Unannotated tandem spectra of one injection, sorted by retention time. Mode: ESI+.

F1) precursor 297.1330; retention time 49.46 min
m/z | I(rel) [%]
--- | ---
54.9081 | 23
56.9621 | 25
68.9700 | 9
70.9150 | 6
73.0250 | 28
73.9830 | 3
75.1030 | 4
78.9681 | 3
81.0060 | 11
83.0360 | 8
85.0720 | 7
87.1091 | 4
91.0070 | 21
91.9630 | 3
93.1130 | 6
95.0940 | 7
97.1291 | 8
111.0941 | 8
121.1121 | 5
123.0380 | 3
125.0210 | 4
132.9380 | 3
135.1610 | 4
139.0820 | 4
177.0890 | 3
199.1110 | 3
224.9520 | 21
225.2861 | 10
226.0190 | 15
226.9280 | 100
228.9660 | 13
266.9881 | 6
279.2551 | 4
280.9200 | 5
281.2291 | 3
282.9180 | 12

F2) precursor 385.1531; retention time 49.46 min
m/z | I(rel) [%]
--- | ---
73.0310 | 27
74.0380 | 11
88.1231 | 6
90.9770 | 18
99.0830 | 7
102.0700 | 9
111.0850 | 5
148.9260 | 17
151.0591 | 8
166.9291 | 12
169.0550 | 8
219.0281 | 5
221.0700 | 18
222.1250 | 10
223.1501 | 27
224.9931 | 53
225.9830 | 32
226.9440 | 100
228.0110 | 5
228.8530 | 6
239.1260 | 29
239.9170 | 6
240.2690 | 7
240.9790 | 42
248.9581 | 6
267.1931 | 5
281.2341 | 6
296.0820 | 4
296.9451 | 10
298.1490 | 15
299.1510 | 19
299.9071 | 5
300.9220 | 36
315.1580 | 5
358.8401 | 14
369.3330 | 9

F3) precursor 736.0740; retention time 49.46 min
m/z | I(rel) [%]
--- | ---
74.0800 | 11
88.0461 | 20
102.1040 | 100
183.9751 | 3
355.0750 | 3
383.8580 | 6
398.8640 | 6
425.8161 | 12
426.8221 | 5
440.9321 | 7
454.3040 | 3
454.8791 | 3
467.9500 | 11
469.4821 | 5
510.1271 | 5
516.6630 | 5
517.1260 | 3
524.9301 | 15
525.4150 | 6
539.0970 | 5
548.7440 | 6
551.8960 | 19
555.7340 | 4
556.1450 | 3
557.2930 | 5
558.1400 | 3
565.6070 | 4
570.1550 | 3
578.1200 | 3
582.0671 | 3
608.9060 | 4
613.3351 | 3
618.7521 | 3
620.8630 | 8
630.0250 | 4
658.0330 | 6

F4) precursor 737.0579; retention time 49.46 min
m/z | I(rel) [%]
--- | ---
74.0120 | 14
88.0630 | 21
102.1421 | 100
192.8490 | 6
355.8800 | 7
356.9290 | 10
360.0720 | 8
384.4190 | 7
384.8510 | 7
398.7080 | 6
399.6670 | 16
424.9711 | 7
425.7691 | 15
440.7940 | 5
441.8150 | 10
468.0981 | 6
469.0580 | 32
480.7740 | 5
483.9580 | 11
493.8540 | 5
509.9301 | 7
510.9040 | 50
524.6960 | 6
525.0930 | 9
525.7551 | 28
526.2391 | 7
526.7610 | 7
527.6400 | 5
539.5190 | 5
552.9401 | 74
553.3860 | 11
557.7140 | 6
617.0220 | 8
617.4270 | 6
658.8301 | 17
677.0930 | 6

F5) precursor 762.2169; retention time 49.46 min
m/z | I(rel) [%]
--- | ---
88.0150 | 6
102.0701 | 13
161.0291 | 2
184.0411 | 100
185.0400 | 18
185.9850 | 14
222.9900 | 2
225.2690 | 2
240.9630 | 2
244.9011 | 2
282.8651 | 1
287.0190 | 4
299.1251 | 4
299.8980 | 2
300.3140 | 3
301.0491 | 5
341.9030 | 2
345.2830 | 2
347.0311 | 4
357.1000 | 3
358.7460 | 2
360.9060 | 2
363.0740 | 3
401.1611 | 2
403.4351 | 2
417.8510 | 2
425.7890 | 3
431.0740 | 3
432.8430 | 2
477.7700 | 2
484.0370 | 2
526.3641 | 2
573.6820 | 2
579.7280 | 2
638.4550 | 1
705.5420 | 2

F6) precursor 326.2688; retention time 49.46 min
m/z | I(rel) [%]
--- | ---
56.9810 | 8
58.9431 | 20
69.8790 | 1
70.9310 | 5
82.9621 | 2
85.0320 | 5
88.9931 | 3
95.0740 | 3
101.0070 | 2
112.0020 | 2
117.0661 | 3
121.0390 | 5
123.0111 | 2
133.1520 | 3
148.9410 | 2
160.9601 | 1
164.8910 | 1
172.1300 | 1
183.1350 | 4
185.1391 | 1
192.0261 | 1
207.2251 | 1
210.0910 | 1
220.9810 | 2
224.1721 | 2
227.7771 | 1
228.2610 | 2
242.0020 | 100
242.7320 | 1
243.8910 | 2
266.2591 | 2
281.1440 | 2
282.0551 | 1
283.9150 | 3
284.2241 | 1
309.2550 | 1

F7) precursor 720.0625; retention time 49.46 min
m/z | I(rel) [%]
--- | ---
88.0530 | 100
275.7390 | 9
357.8141 | 11
358.7350 | 13
373.3531 | 10
386.4470 | 21
399.9651 | 10
401.7411 | 13
402.8520 | 25
427.8600 | 7
428.9130 | 8
429.7971 | 11
444.8871 | 10
456.9561 | 12
472.9280 | 17
496.6821 | 9
497.9250 | 18
500.8470 | 28
511.7251 | 14
513.8480 | 14
514.4420 | 9
515.0570 | 35
518.8010 | 15
520.0180 | 9
522.8710 | 9
523.7750 | 8
524.2531 | 13
525.4200 | 11
525.9640 | 60
533.6920 | 8
540.9160 | 11
565.7571 | 10
567.9930 | 28
582.6340 | 14
609.2750 | 10
671.7651 | 14

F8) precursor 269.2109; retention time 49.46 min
m/z | I(rel) [%]
--- | ---
54.9090 | 31
57.0320 | 7
69.0011 | 3
83.0700 | 3
85.0260 | 2
88.0990 | 1
97.1340 | 2
99.0270 | 100
111.0570 | 1
121.1281 | 1
125.0770 | 3
135.0680 | 2
153.0841 | 1
184.9900 | 2
213.0921 | 2
227.0721 | 1
241.0790 | 2
251.0821 | 2

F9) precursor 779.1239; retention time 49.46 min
m/z | I(rel) [%]
--- | ---
88.0840 | 67
102.1140 | 59
184.0490 | 25
197.0361 | 16
359.6570 | 28
386.7530 | 24
402.8680 | 33
403.7380 | 15
426.8461 | 27
428.7851 | 33
429.7721 | 19
437.8160 | 18
469.8531 | 45
470.7930 | 16
472.1840 | 15
480.8560 | 16
482.8030 | 29
487.0420 | 15
487.4131 | 19
513.2040 | 23
513.7720 | 29
514.0900 | 100
514.8121 | 16
517.7900 | 46
524.7850 | 20
529.8620 | 27
539.7510 | 25
545.9170 | 28
550.0181 | 65
566.8610 | 45
581.9681 | 21
585.6541 | 21
598.5421 | 16
705.3570 | 17
717.9410 | 22
719.0240 | 72

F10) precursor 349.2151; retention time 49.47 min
m/z | I(rel) [%]
--- | ---
56.9731 | 2
71.0350 | 2
80.9751 | 2
88.0481 | 25
94.9651 | 3
98.9300 | 8
102.0960 | 100
113.0510 | 3
119.0141 | 3
121.0831 | 7
123.0991 | 4
133.0561 | 4
137.0640 | 2
147.0850 | 33
149.0440 | 14
177.0671 | 3
179.0420 | 2
181.0311 | 2
212.8801 | 2
218.8870 | 3
228.8380 | 29
229.7630 | 3
231.1450 | 2
235.8290 | 2
237.8891 | 2
245.1080 | 3
247.0010 | 2
262.1181 | 3
270.8360 | 2
271.1920 | 3
275.1900 | 3
284.9260 | 3
286.8700 | 2
289.8340 | 2
296.3061 | 2
331.1870 | 8

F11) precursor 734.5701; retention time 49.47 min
m/z | I(rel) [%]
--- | ---
74.0140 | 3
86.9530 | 2
102.0900 | 14
117.1530 | 2
184.0410 | 100
185.0311 | 22
186.0851 | 4
186.8110 | 2
225.1160 | 3
277.0390 | 2
287.2440 | 3
310.9890 | 3
325.9890 | 5
347.3730 | 3
375.2200 | 5
388.2070 | 2
443.0330 | 2
468.2030 | 4
502.1390 | 4
504.8470 | 3
524.9610 | 6
540.0981 | 4
551.6780 | 5
552.0200 | 2
555.4191 | 3
567.2660 | 3
581.5180 | 3
584.0620 | 2
589.4351 | 2
611.6381 | 9
620.9480 | 4
657.7750 | 9
665.7040 | 2
667.6241 | 2
681.7670 | 2
724.4400 | 3

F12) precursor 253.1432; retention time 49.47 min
m/z | I(rel) [%]
--- | ---
54.9300 | 24
56.9620 | 59
58.9410 | 13
66.9591 | 9
69.0960 | 41
81.0071 | 21
83.0690 | 16
85.0170 | 17
94.9410 | 36
97.0361 | 20
99.0880 | 74
103.0810 | 12
107.0430 | 15
109.0000 | 44
119.1240 | 10
123.0610 | 24
137.1300 | 11
141.0120 | 88
143.0701 | 9
147.0550 | 7
151.0220 | 14
152.9041 | 9
155.0251 | 12
165.1640 | 9
169.0740 | 9
171.0551 | 10
175.0630 | 11
179.0361 | 44
189.0610 | 9
193.0740 | 15
196.1851 | 13
197.0950 | 100
217.0910 | 7
225.0310 | 11
229.0370 | 23
235.0701 | 13

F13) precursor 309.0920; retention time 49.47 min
m/z | I(rel) [%]
--- | ---
56.9310 | 14
58.9341 | 100
66.9540 | 1
70.8860 | 1
84.9320 | 1
89.9230 | 1
97.0410 | 2
99.0270 | 2
101.0431 | 4
102.1380 | 2
108.9880 | 2
110.9191 | 2
117.0541 | 8
120.9301 | 2
123.0070 | 30
130.0461 | 2
135.0560 | 2
141.0080 | 1
165.0631 | 1
179.1620 | 1
181.1050 | 2
182.2221 | 2
190.8171 | 1
193.1170 | 2
207.0450 | 2
213.0841 | 5
221.1620 | 2
235.0761 | 1
249.0260 | 2
251.1380 | 1
253.1260 | 3
263.1351 | 4
266.9160 | 2
273.3120 | 2
281.3050 | 1
291.1811 | 4

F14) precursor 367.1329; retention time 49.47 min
m/z | I(rel) [%]
--- | ---
54.9211 | 3
59.0311 | 12
73.0020 | 1
81.0700 | 5
83.0501 | 4
83.9750 | 3
88.0691 | 7
97.0370 | 3
101.0260 | 100
111.9721 | 2
114.9180 | 2
134.9220 | 1
149.0881 | 1
168.9820 | 1
182.9990 | 1
197.0280 | 38
198.1040 | 32
210.0810 | 1
218.1460 | 2
238.1960 | 1
246.2420 | 2
259.8560 | 1
282.9780 | 3
285.8270 | 2
290.7650 | 1
293.9870 | 2
295.2580 | 2
305.3030 | 2
322.2030 | 6
323.3230 | 4
328.2020 | 2
335.2201 | 2
350.2431 | 2
353.2740 | 1
353.7711 | 10
356.1410 | 1

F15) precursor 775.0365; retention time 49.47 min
m/z | I(rel) [%]
--- | ---
102.0920 | 9
184.0971 | 6
239.9900 | 7
297.3101 | 6
314.3810 | 61
315.3670 | 100
383.6920 | 17
398.6641 | 9
399.9000 | 9
424.9091 | 6
425.7750 | 23
426.2960 | 6
440.9141 | 12
441.7591 | 5
466.7550 | 6
467.6580 | 17
468.0600 | 22
482.9441 | 9
508.7661 | 5
509.9271 | 45
510.6060 | 5
513.7681 | 28
524.8330 | 7
525.9000 | 15
541.6671 | 6
542.0541 | 16
551.9501 | 6
562.9510 | 7
563.8831 | 11
576.8611 | 5
577.7111 | 6
578.0600 | 17
591.1200 | 5
591.8320 | 6
604.9631 | 11
715.0930 | 20

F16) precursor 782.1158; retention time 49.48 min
m/z | I(rel) [%]
--- | ---
88.0540 | 25
89.0861 | 1
124.9650 | 2
184.0820 | 100
384.6520 | 1
399.8791 | 1
401.3511 | 1
415.4580 | 1
426.7510 | 2
441.6671 | 1
443.0360 | 1
468.7661 | 3
510.8461 | 4
514.8791 | 1
525.9041 | 9
539.8680 | 1
552.9840 | 19
557.7571 | 3
577.5130 | 1
584.9210 | 7
588.9990 | 2
599.6180 | 3

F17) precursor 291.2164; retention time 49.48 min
m/z | I(rel) [%]
--- | ---
56.9350 | 29
58.9751 | 11
71.0550 | 8
72.9891 | 5
83.0490 | 7
85.0090 | 15
89.0840 | 8
94.9590 | 10
97.0090 | 6
99.0060 | 6
100.9490 | 6
105.0480 | 31
108.9730 | 7
121.0001 | 100
122.1330 | 7
123.0390 | 21
133.1251 | 15
144.9600 | 4
146.9491 | 5
149.0200 | 7
151.0180 | 8
163.1401 | 7
178.9970 | 8
189.0440 | 8
189.9580 | 4
197.0240 | 29
205.0710 | 7
212.9860 | 14
217.1521 | 4
231.1470 | 8
234.9780 | 5
244.9961 | 6
248.9240 | 5
249.2430 | 7
273.2791 | 21
274.0030 | 5

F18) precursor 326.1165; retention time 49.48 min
m/z | I(rel) [%]
--- | ---
56.9240 | 9
58.9331 | 34
68.9980 | 2
71.0190 | 7
84.9800 | 9
86.9340 | 2
88.0190 | 8
89.0680 | 9
92.9900 | 1
94.8930 | 2
109.1321 | 3
111.0920 | 3
117.0040 | 5
121.0151 | 14
140.8670 | 2
141.9350 | 1
147.0480 | 1
166.9741 | 1
174.7930 | 1
182.9280 | 7
196.0911 | 2
208.1300 | 1
210.1291 | 4
224.0861 | 3
228.1001 | 2
235.0160 | 2
238.1881 | 2
240.1380 | 2
241.9850 | 100
249.2290 | 1
266.0120 | 5
281.2000 | 1
282.9320 | 1
284.1071 | 8
289.8520 | 2
309.2170 | 1

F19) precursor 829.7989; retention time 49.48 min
m/z | I(rel) [%]
--- | ---
81.0771 | 2
83.0220 | 3
84.9740 | 4
86.0050 | 3
88.1220 | 2
95.0830 | 3
97.1310 | 2
101.0020 | 2
120.0060 | 1
121.0330 | 2
149.1771 | 2
172.1680 | 2
184.1330 | 29
184.8860 | 1
225.2860 | 4
299.1461 | 3
340.0760 | 5
357.7350 | 2
440.4750 | 4
503.5030 | 1
504.3280 | 2
517.2780 | 2
523.5120 | 41
524.4910 | 2
547.8251 | 2
563.1740 | 2
570.3231 | 15
570.6810 | 100
617.0140 | 1
645.4250 | 4
646.5580 | 3
710.5910 | 2
752.4620 | 2
770.5950 | 2
811.6990 | 2
812.1180 | 2

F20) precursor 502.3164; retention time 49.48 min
m/z | I(rel) [%]
--- | ---
74.0720 | 10
84.9930 | 2
86.1220 | 2
88.1161 | 100
99.9470 | 1
102.1230 | 11
118.1470 | 1
119.1260 | 4
133.0520 | 2
150.8281 | 1
164.8250 | 1
192.9670 | 2
207.8130 | 1
234.0800 | 2
251.0961 | 1
264.7320 | 1
266.2141 | 1
268.7671 | 1
279.1060 | 1
281.1690 | 2
308.2860 | 3
350.0251 | 2
363.9890 | 1
386.0020 | 1
388.1780 | 1
394.2870 | 1
395.4570 | 1
401.0370 | 1
440.4911 | 1
485.0661 | 2
502.3091 | 15

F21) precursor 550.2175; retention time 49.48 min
m/z | I(rel) [%]
--- | ---
72.9850 | 1
149.0890 | 3
150.8411 | 2
166.9950 | 2
220.9710 | 1
222.1340 | 3
223.0430 | 4
224.0600 | 4
224.9020 | 3
226.0240 | 4
226.9651 | 3
227.9581 | 2
238.9200 | 3
239.2610 | 3
240.1830 | 5
240.9720 | 4
242.2850 | 2
283.2760 | 2
284.1300 | 1
296.1690 | 2
298.2460 | 2
300.1000 | 4
301.2400 | 3
302.2140 | 2
355.1461 | 1
355.9980 | 4
356.7900 | 34
358.1870 | 2
372.1980 | 5
383.7320 | 5
384.8150 | 100
425.6750 | 3
426.8010 | 66
467.7750 | 2
468.8271 | 36
510.9430 | 18

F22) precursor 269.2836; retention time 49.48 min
m/z | I(rel) [%]
--- | ---
54.8910 | 33
57.0200 | 15
68.9840 | 6
71.0610 | 3
79.0561 | 1
81.0380 | 7
98.9891 | 100
107.0100 | 2
121.0741 | 1
125.1441 | 3
134.9520 | 2
142.0470 | 1
147.0560 | 1
153.0320 | 1
155.0440 | 1
165.2031 | 1
171.0141 | 1
185.0251 | 2
187.1241 | 1
195.0200 | 1
208.9970 | 3
213.0990 | 5
240.8731 | 1
251.2450 | 4
251.8590 | 2

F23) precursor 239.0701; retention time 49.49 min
m/z | I(rel) [%]
--- | ---
44.9321 | 54
54.9120 | 7
56.9341 | 39
59.0260 | 9
59.9790 | 8
68.9990 | 15
72.9800 | 44
78.9670 | 6
81.0811 | 11
83.0320 | 8
89.0590 | 46
90.9790 | 75
97.0100 | 8
102.1011 | 100
104.9061 | 32
107.0820 | 8
111.0250 | 8
121.0291 | 13
122.9760 | 10
124.9220 | 6
132.9740 | 18
137.1660 | 18
147.1481 | 9
149.0200 | 10
150.9530 | 9
155.1150 | 5
160.8910 | 5
162.9890 | 19
163.9690 | 6
165.0351 | 8
169.0840 | 8
182.0330 | 7
197.1001 | 13
203.1161 | 6
211.0261 | 14
221.0350 | 83

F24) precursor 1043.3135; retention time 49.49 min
m/z | I(rel) [%]
--- | ---
269.2380 | 9
302.7710 | 9
309.3310 | 7
356.8430 | 27
382.7161 | 7
384.6630 | 19
385.0000 | 21
399.7780 | 11
400.7050 | 13
401.3441 | 6
426.6590 | 28
438.9760 | 8
442.0680 | 8
442.9450 | 7
468.7421 | 32
485.8201 | 9
492.7681 | 13
510.5220 | 7
510.8951 | 47
511.8110 | 7
512.2610 | 7
512.8210 | 8
518.3950 | 6
525.8521 | 36
526.1910 | 10
526.8230 | 9
550.8710 | 10
553.0170 | 100
557.7640 | 19
565.0041 | 13
576.9930 | 8
584.8350 | 11
674.0330 | 9
698.6430 | 7
699.0800 | 30
743.0450 | 14

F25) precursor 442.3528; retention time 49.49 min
m/z | I(rel) [%]
--- | ---
57.0270 | 3
59.0070 | 28
60.0310 | 10
88.1031 | 100
95.0580 | 5
99.0360 | 70
99.9291 | 19
102.0951 | 50
108.1141 | 5
115.0070 | 8
116.8840 | 12
121.1420 | 5
134.9680 | 4
141.8550 | 4
174.7970 | 3
177.1080 | 3
181.1091 | 4
198.8191 | 3
210.1021 | 5
215.8000 | 4
229.2881 | 3
230.9160 | 3
250.8481 | 4
255.0630 | 4
333.0760 | 3
338.1051 | 5
352.0080 | 5
353.0131 | 16
353.3800 | 3
356.9250 | 6
358.6910 | 5
359.0540 | 2
372.9230 | 8
382.3521 | 3
400.9481 | 3
424.2280 | 5

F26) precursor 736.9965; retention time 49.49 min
m/z | I(rel) [%]
--- | ---
74.0810 | 17
277.2251 | 7
354.8311 | 7
356.8671 | 16
382.7400 | 9
384.8490 | 33
398.0870 | 8
399.3380 | 15
399.8351 | 17
426.7731 | 21
427.1470 | 19
441.6710 | 24
442.6750 | 7
467.0130 | 9
468.8550 | 38
483.8600 | 25
496.9790 | 15
510.4830 | 16
510.9280 | 58
513.0901 | 13
513.9640 | 11
526.0000 | 49
537.7861 | 26
540.1310 | 9
552.0910 | 7
552.8670 | 100
557.9170 | 25
558.6750 | 9
584.7711 | 15
585.1760 | 13
602.9440 | 7
607.7260 | 9
619.9161 | 10
658.7500 | 15
677.1310 | 10
736.9980 | 33

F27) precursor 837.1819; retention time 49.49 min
m/z | I(rel) [%]
--- | ---
102.0901 | 100
107.8660 | 9
148.9060 | 12
184.0820 | 80
184.9250 | 9
223.1930 | 31
300.0740 | 10
310.0240 | 9
355.2890 | 31
356.1130 | 19
356.6801 | 28
357.0961 | 18
359.3500 | 10
406.1360 | 9
427.3460 | 13
428.7820 | 24
467.1100 | 13
468.6600 | 11
470.7860 | 13
481.3150 | 16
524.9380 | 11
528.1450 | 13
546.8510 | 11
551.8641 | 38
552.2330 | 18
555.4000 | 15
584.0380 | 58
587.1410 | 15
619.9280 | 12
623.1041 | 10
652.5080 | 8
654.6331 | 11
692.7491 | 9
698.8560 | 9
728.7491 | 11
784.0250 | 18

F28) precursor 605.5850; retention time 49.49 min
m/z | I(rel) [%]
--- | ---
83.1001 | 72
85.0351 | 13
86.0450 | 26
95.0160 | 21
97.0020 | 20
109.0470 | 16
120.0070 | 20
123.0560 | 35
135.0870 | 17
151.0140 | 13
202.0801 | 28
220.0140 | 15
265.1441 | 23
266.2031 | 34
268.2010 | 15
300.1630 | 40
307.6660 | 15
326.8520 | 15
337.0730 | 17
346.3451 | 68
346.8781 | 14
347.2330 | 77
363.1980 | 13
382.2170 | 22
388.1720 | 14
416.7350 | 55
431.5290 | 19
482.7870 | 16
515.7671 | 16
520.4590 | 15
522.9750 | 24
529.8271 | 33
567.1050 | 14
571.4730 | 100
571.9500 | 23
588.5330 | 21

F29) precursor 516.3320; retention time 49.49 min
m/z | I(rel) [%]
--- | ---
72.8991 | 17
87.9190 | 11
90.9980 | 12
95.0210 | 9
102.0370 | 100
103.1350 | 15
119.1450 | 12
148.9771 | 10
166.9881 | 10
183.9671 | 16
205.0220 | 7
216.9780 | 7
221.1670 | 57
222.7990 | 7
225.0401 | 59
226.9780 | 11
234.1190 | 13
239.1480 | 90
241.0720 | 12
285.3500 | 12
295.1480 | 18
298.9860 | 11
323.1041 | 7
326.3440 | 12
327.0440 | 7
355.2520 | 7
356.0590 | 7
356.7671 | 6
359.0670 | 15
416.0720 | 7
457.1601 | 7
466.2470 | 11
476.2570 | 10
482.7380 | 8
485.2480 | 12
499.8100 | 8

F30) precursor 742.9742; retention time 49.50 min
m/z | I(rel) [%]
--- | ---
184.0880 | 13
355.6530 | 8
383.9920 | 7
399.6841 | 8
411.7320 | 35
425.7320 | 6
426.8020 | 23
427.2710 | 7
440.3230 | 9
441.7750 | 7
453.7020 | 13
454.1041 | 14
467.8280 | 10
468.6850 | 12
481.8840 | 7
482.9110 | 5
495.0670 | 13
495.9340 | 44
509.7780 | 5
510.1840 | 10
510.7560 | 41
511.1971 | 15
524.6530 | 6
525.0190 | 13
537.3271 | 7
537.9110 | 56
538.3160 | 21
542.6921 | 6
551.4570 | 7
560.5781 | 6
570.1680 | 11
577.8060 | 20
587.9340 | 6
619.0230 | 8
619.8520 | 100
700.9230 | 9

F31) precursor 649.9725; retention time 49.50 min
m/z | I(rel) [%]
--- | ---
223.2381 | 11
227.0760 | 11
284.1200 | 22
312.2040 | 11
325.6720 | 11
353.8660 | 15
357.7550 | 16
372.8130 | 25
381.9550 | 10
397.3040 | 20
397.7761 | 13
400.0230 | 24
405.0720 | 11
413.9760 | 19
424.0080 | 57
429.5060 | 10
438.8540 | 31
443.1090 | 10
452.0380 | 11
453.7040 | 12
456.8751 | 11
466.0300 | 28
470.8000 | 12
480.8900 | 38
483.9661 | 42
494.3140 | 19
507.8300 | 79
518.8780 | 11
523.2061 | 23
539.8010 | 12
550.0040 | 100
555.0171 | 22
557.7260 | 12
590.0650 | 15
604.0840 | 11
624.8251 | 11

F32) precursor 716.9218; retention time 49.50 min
m/z | I(rel) [%]
--- | ---
355.6860 | 16
356.7431 | 21
357.8170 | 23
371.9451 | 8
372.7621 | 16
384.6851 | 36
399.7860 | 21
400.7800 | 28
425.8600 | 9
426.7030 | 25
427.0760 | 25
427.8750 | 55
441.7680 | 32
442.9570 | 11
468.9850 | 10
469.8181 | 74
483.6980 | 14
484.0410 | 12
484.9011 | 36
496.5921 | 17
509.9540 | 13
511.1981 | 19
511.9380 | 100
515.7890 | 52
522.8251 | 34
537.7780 | 19
542.7361 | 11
543.9321 | 33
563.9120 | 13
564.8240 | 17
565.7150 | 17
579.8940 | 59
592.8300 | 12
593.1880 | 11
593.7860 | 12
607.0630 | 42

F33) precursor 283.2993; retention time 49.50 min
m/z | I(rel) [%]
--- | ---
56.9720 | 1
88.0561 | 36
141.9711 | 100

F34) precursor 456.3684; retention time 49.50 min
m/z | I(rel) [%]
--- | ---
56.9290 | 4
59.0251 | 2
70.9770 | 3
73.9880 | 7
88.0971 | 12
97.1010 | 3
101.0570 | 2
102.1060 | 100
107.0700 | 2
117.1340 | 2
125.0851 | 2
128.0210 | 2
172.8251 | 2
182.1030 | 2
185.0230 | 3
187.0680 | 2
203.8371 | 3
213.2560 | 2
225.2070 | 2
231.1240 | 5
232.0450 | 2
249.1891 | 4
255.2780 | 2
261.9510 | 3
306.2090 | 6
309.1850 | 2
314.8841 | 3
318.0360 | 2
324.1031 | 2
325.8231 | 6
354.7020 | 3
357.2370 | 3
358.4151 | 3
358.8680 | 4
384.7881 | 3
420.9000 | 3

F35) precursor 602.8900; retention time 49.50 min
m/z | I(rel) [%]
--- | ---
283.0380 | 3
356.2791 | 10
356.7730 | 37
384.4140 | 13
384.8240 | 38
385.1571 | 20
400.1810 | 8
400.7870 | 11
412.7400 | 100
426.3810 | 7
426.7820 | 18
427.2320 | 12
428.0010 | 59
428.4680 | 5
428.9521 | 4
441.7891 | 16
442.7300 | 11
453.7410 | 6
454.1830 | 3
454.7360 | 45
455.1241 | 28
468.6930 | 6
469.0251 | 14
469.9521 | 32
476.8071 | 5
483.6880 | 12
484.0330 | 8
496.7620 | 38
497.1530 | 14
510.7341 | 4
511.8810 | 65
525.8830 | 8
538.9100 | 43
539.3260 | 6
547.6910 | 4
560.9530 | 4

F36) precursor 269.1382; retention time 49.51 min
m/z | I(rel) [%]
--- | ---
55.9131 | 7
56.9650 | 42
58.0560 | 6
58.9651 | 5
68.9860 | 9
70.9750 | 18
72.0721 | 8
73.9600 | 5
81.0360 | 4
82.0181 | 5
82.9530 | 8
88.0830 | 7
95.0511 | 4
97.1020 | 7
98.0601 | 11
99.0520 | 100
100.1070 | 69
103.0171 | 9
119.1260 | 5
121.0810 | 7
135.0201 | 4
153.9481 | 12
158.1260 | 23
168.1301 | 8
182.0140 | 6
196.1810 | 4
199.8410 | 6
210.0881 | 9
213.9120 | 4
216.1640 | 13
216.9800 | 5
218.0700 | 7
225.1621 | 5
228.0520 | 12
242.1550 | 5
252.0850 | 9

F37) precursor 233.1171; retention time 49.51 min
m/z | I(rel) [%]
--- | ---
55.0000 | 18
56.9980 | 100
59.0680 | 37
69.0220 | 32
88.9200 | 7
91.0040 | 9
93.0110 | 8
95.0791 | 8
98.9790 | 12
105.0941 | 18
109.1141 | 17
111.0390 | 6
116.0750 | 8
121.1411 | 22
135.0980 | 20
137.1790 | 11
141.1381 | 10
144.8520 | 10
147.0220 | 10
149.0190 | 20
152.0141 | 5
156.9890 | 10
159.0200 | 22
160.9390 | 16
162.9990 | 37
167.9100 | 10
172.9091 | 9
174.9270 | 9
176.9570 | 39
178.0030 | 10
187.1131 | 21
191.0660 | 24
202.9051 | 5
204.9590 | 12
215.1840 | 36
217.0021 | 8

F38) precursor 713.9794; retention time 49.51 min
m/z | I(rel) [%]
--- | ---
123.9520 | 17
264.0730 | 9
354.9571 | 30
383.0880 | 36
396.7570 | 8
397.9750 | 15
398.8000 | 25
423.8370 | 8
424.8230 | 99
439.5300 | 8
439.9880 | 24
440.9971 | 14
451.6880 | 7
454.3700 | 7
465.8100 | 13
466.8751 | 100
481.7511 | 34
491.7921 | 14
493.9010 | 8
505.8350 | 10
508.9550 | 92
509.5121 | 18
512.9190 | 42
519.9651 | 11
520.7161 | 11
524.9270 | 17
534.7420 | 8
540.7750 | 8
541.1500 | 17
562.0450 | 19
563.8760 | 9
577.0930 | 79
589.9821 | 26
604.0081 | 21
654.2191 | 8
696.0180 | 7

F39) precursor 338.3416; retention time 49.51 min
m/z | I(rel) [%]
--- | ---
58.9790 | 32
69.0280 | 31
71.0610 | 43
72.0700 | 18
72.9990 | 18
80.9980 | 24
82.9850 | 52
84.0890 | 50
85.1201 | 34
88.1120 | 18
97.0870 | 30
98.0731 | 21
100.1051 | 56
101.9710 | 17
108.9860 | 16
109.9730 | 30
115.1000 | 17
123.1291 | 29
147.0160 | 42
149.0771 | 33
151.0410 | 33
157.9050 | 16
164.1911 | 21
165.2161 | 32
182.1120 | 40
183.1091 | 20
193.1330 | 48
210.1940 | 54
213.2150 | 59
213.8571 | 18
221.0120 | 36
231.1291 | 27
245.0351 | 16
249.1440 | 100
283.3350 | 22
326.3411 | 38

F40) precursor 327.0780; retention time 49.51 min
m/z | I(rel) [%]
--- | ---
57.0411 | 6
69.0030 | 8
70.9800 | 2
72.9891 | 10
86.1100 | 4
89.0270 | 2
90.0410 | 2
91.0880 | 8
95.9630 | 2
98.9020 | 14
102.0840 | 6
136.9870 | 2
149.1310 | 3
153.1480 | 2
154.1990 | 2
166.9420 | 1
175.9340 | 2
180.9541 | 3
188.1780 | 2
197.8280 | 2
199.0050 | 2
215.9690 | 3
221.1090 | 74
224.2300 | 1
225.0291 | 35
226.9231 | 3
230.0611 | 5
234.2490 | 1
238.2880 | 4
239.0440 | 100
239.8461 | 3
242.9970 | 1
244.0141 | 2
247.1640 | 2
295.2280 | 3
310.2670 | 2

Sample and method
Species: Homo sapiens
MS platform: Orbitrap Eclipse
Study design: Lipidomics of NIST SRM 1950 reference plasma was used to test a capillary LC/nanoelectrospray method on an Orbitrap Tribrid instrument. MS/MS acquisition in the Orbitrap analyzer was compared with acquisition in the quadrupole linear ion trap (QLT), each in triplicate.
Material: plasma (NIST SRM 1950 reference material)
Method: MS/MS in quadrupole linear ion trap
Dataset: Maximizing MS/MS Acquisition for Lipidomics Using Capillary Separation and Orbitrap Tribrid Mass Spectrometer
